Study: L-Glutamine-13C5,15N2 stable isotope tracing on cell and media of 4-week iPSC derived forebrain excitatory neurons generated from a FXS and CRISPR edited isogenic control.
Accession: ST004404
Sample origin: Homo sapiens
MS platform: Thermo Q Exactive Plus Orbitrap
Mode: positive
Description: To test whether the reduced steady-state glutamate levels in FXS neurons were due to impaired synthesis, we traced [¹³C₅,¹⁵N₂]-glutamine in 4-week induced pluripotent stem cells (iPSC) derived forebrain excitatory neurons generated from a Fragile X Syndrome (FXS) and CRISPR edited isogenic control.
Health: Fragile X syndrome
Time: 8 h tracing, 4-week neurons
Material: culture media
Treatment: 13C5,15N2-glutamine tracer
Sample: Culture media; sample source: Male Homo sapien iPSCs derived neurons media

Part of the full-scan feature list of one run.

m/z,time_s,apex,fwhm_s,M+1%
180.045,731,1.2e5,209,-
234.134,731,7.4e4,26,-
311.269,731,5.5e4,13,-
198.128,731,5.2e4,102,-
232.170,731,4.5e4,26,-
115.051,731,4.4e4,15,-
137.082,733,2.1e5,10,-
120.973,733,8.9e4,58,-
137.089,733,6.0e4,17,-
170.093,733,4.7e4,157,-
168.113,733,4.4e4,13,-
182.118,733,3.9e4,35,-
232.181,733,3.7e4,13,-
212.128,733,3.5e4,10,-
186.944,734,9.4e4,44,-
197.129,734,6.2e4,210,-
215.139,734,5.5e4,41,-
195.138,734,4.9e4,17,-
178.086,734,4.5e4,19,-
114.105,734,3.6e4,12,-
233.150,736,1.6e5,22,-
325.161,736,9.6e4,23,-
128.144,736,5.8e4,116,-
172.112,736,5.6e4,78,-
111.075,736,5.1e4,13,-
347.142,736,4.1e4,13,-
383.217,737,4.9e4,39,-
192.138,737,4.9e4,46,-
143.118,737,4.8e4,15,-
75.094,737,4.6e4,13,-
147.076,737,4.0e4,6,-
174.149,737,3.9e4,12,-
160.076,739,2.1e5,43,-
169.098,739,6.9e4,6,-
133.101,739,5.7e4,22,-
235.181,739,4.8e4,32,-
151.035,739,4.3e4,52,-
252.164,740,2.4e5,22,-
326.280,740,5.3e4,36,-
112.040,740,5.2e4,13,-
209.190,740,3.8e4,10,-
464.019,742,1.3e5,20,-
271.143,742,5.4e4,6,-
200.237,742,4.2e4,20,-
429.037,742,3.8e4,9,-
115.070,742,3.8e4,17,-
226.180,742,3.8e4,9,-
121.102,742,3.4e4,9,-
486.000,743,7.0e4,25,-
230.175,743,5.3e4,16,-
340.268,743,4.5e4,23,-
327.094,744,9.7e4,12,-
303.203,744,6.6e4,19,-
187.108,744,5.7e4,141,-
709.091,744,5.5e4,7,-
97.065,744,5.1e4,78,-
186.149,744,4.9e4,23,-
127.123,744,4.8e4,154,-
358.233,744,3.8e4,12,-
366.041,746,5.4e5,19,-
687.112,746,1.7e5,12,-
385.073,746,1.4e5,16,-
258.061,746,1.4e5,13,-
555.147,746,1.1e5,10,-
198.124,746,8.8e4,142,-
407.055,746,8.8e4,20,-
442.023,746,7.2e4,16,-
301.147,746,6.6e4,52,-
84.064,746,5.7e4,35,-
213.094,746,5.3e4,73,-
314.269,746,5.1e4,16,-
167.154,746,4.7e4,64,-
220.118,746,4.6e4,20,-
111.044,746,4.6e4,32,-
185.129,746,4.2e4,16,-
410.004,746,4.0e4,14,-
398.265,746,3.9e4,19,-
304.066,747,7.4e5,13,12
360.033,747,5.5e5,13,14
665.129,747,2.8e5,10,-
194.085,747,2.5e5,71,23
286.056,747,2.0e5,13,-
468.182,747,1.7e5,10,-
388.023,747,1.7e5,20,-
194.045,747,1.3e5,16,-
212.055,747,1.3e5,12,-
382.015,747,9.7e4,19,-
173.129,747,9.5e4,26,-
278.248,747,8.7e4,164,-
136.064,747,8.3e4,10,-
212.106,747,7.3e4,16,-
401.050,747,7.2e4,13,-
108.045,747,5.9e4,276,-
122.060,747,5.8e4,49,-
135.117,747,5.2e4,32,-
388.181,747,5.1e4,10,-
144.077,747,4.8e4,14,-
168.069,747,4.7e4,19,-
240.050,747,4.6e4,7,-
490.151,747,4.5e4,9,-
152.130,747,4.0e4,10,-
129.102,749,5.4e5,25,-
276.071,749,2.6e5,13,-
280.169,749,8.5e4,19,-
310.216,749,7.2e4,25,-
212.085,749,7.1e4,16,-
216.123,749,6.8e4,157,-
464.005,749,5.5e4,16,-
429.279,749,4.9e4,41,-
238.180,749,4.1e4,9,-
123.117,749,3.9e4,26,-
191.103,750,3.9e5,20,-
89.098,750,2.7e5,17,-
148.110,750,9.3e4,16,-
251.135,750,8.1e4,23,-
74.095,750,7.2e4,74,-
367.044,750,7.1e4,19,-
94.046,750,6.2e4,29,-
142.098,750,5.2e4,33,-
209.165,750,4.7e4,29,-
309.227,750,4.6e4,65,-
85.040,750,3.1e4,17,-
136.107,752,4.9e5,17,-
368.221,752,3.5e5,17,19
281.164,752,7.1e4,35,-
289.054,752,7.1e4,20,-
270.148,752,4.9e4,12,-
206.191,752,4.7e4,51,-
184.108,752,3.4e4,15,-
358.201,753,3.3e5,14,-
209.075,753,1.1e5,20,-
267.059,753,7.9e4,22,-
147.119,753,6.7e4,12,-
167.118,753,6.2e4,207,-
300.195,753,4.9e4,16,-
106.053,753,4.6e4,17,-
182.024,753,4.0e4,42,-
185.165,753,3.5e4,15,-
365.106,755,1.5e5,78,-
221.150,755,6.2e4,32,-
168.113,755,5.0e4,22,-
254.175,755,4.3e4,9,-
169.095,756,2.1e5,22,-
289.041,756,7.3e4,15,-
271.144,756,7.0e4,15,-
210.109,756,6.6e4,19,-
300.984,756,5.4e4,109,-
178.086,756,4.8e4,29,-
200.201,756,3.7e4,15,-
191.077,757,2.7e5,20,-
231.069,757,9.4e4,19,-
233.125,757,9.4e4,12,-
311.035,757,8.0e4,16,-
122.097,757,7.9e4,119,-
75.094,757,4.9e4,9,-
181.031,757,4.5e4,12,-
292.142,757,4.0e4,9,-
89.108,759,6.4e5,54,-
250.051,759,1.7e5,29,-
600.283,759,7.6e4,68,-
260.072,759,6.6e4,57,-
105.034,759,5.3e4,32,-
266.079,759,4.0e4,13,-
320.218,760,5.8e5,35,17
182.118,760,4.2e4,36,-
143.118,760,3.8e4,12,-
105.070,760,3.3e4,9,-
139.018,763,5.7e5,74,-
230.175,763,3.9e4,22,-
158.922,765,6.5e4,113,-
144.077,765,4.7e4,15,-
150.055,765,4.4e4,25,-
226.180,765,3.5e4,13,-
714.642,766,6.1e4,9,-
113.060,766,5.5e4,77,-
141.091,766,2.9e4,9,-
262.907,768,1.8e5,93,-
186.149,768,3.8e4,9,-
303.921,769,6.9e4,135,-
340.884,769,6.3e4,112,-
117.139,769,4.5e4,52,-
217.191,769,4.4e4,22,-
187.144,769,4.2e4,6,-
278.881,769,4.0e4,12,-
198.149,769,3.2e4,12,-
192.138,771,4.7e4,29,-
133.086,771,4.4e4,12,-
126.075,771,4.3e4,13,-
165.071,772,6.5e4,166,-
193.109,772,4.5e4,44,-
145.935,772,4.0e4,10,-
125.038,773,2.4e5,326,-
166.065,773,1.6e5,321,-
159.100,773,4.7e4,16,-
133.101,773,4.6e4,52,-
136.950,773,3.8e4,10,-
365.207,773,3.5e4,28,-
300.892,775,7.6e4,107,-
175.132,775,7.2e4,20,-
221.017,775,6.1e4,179,-
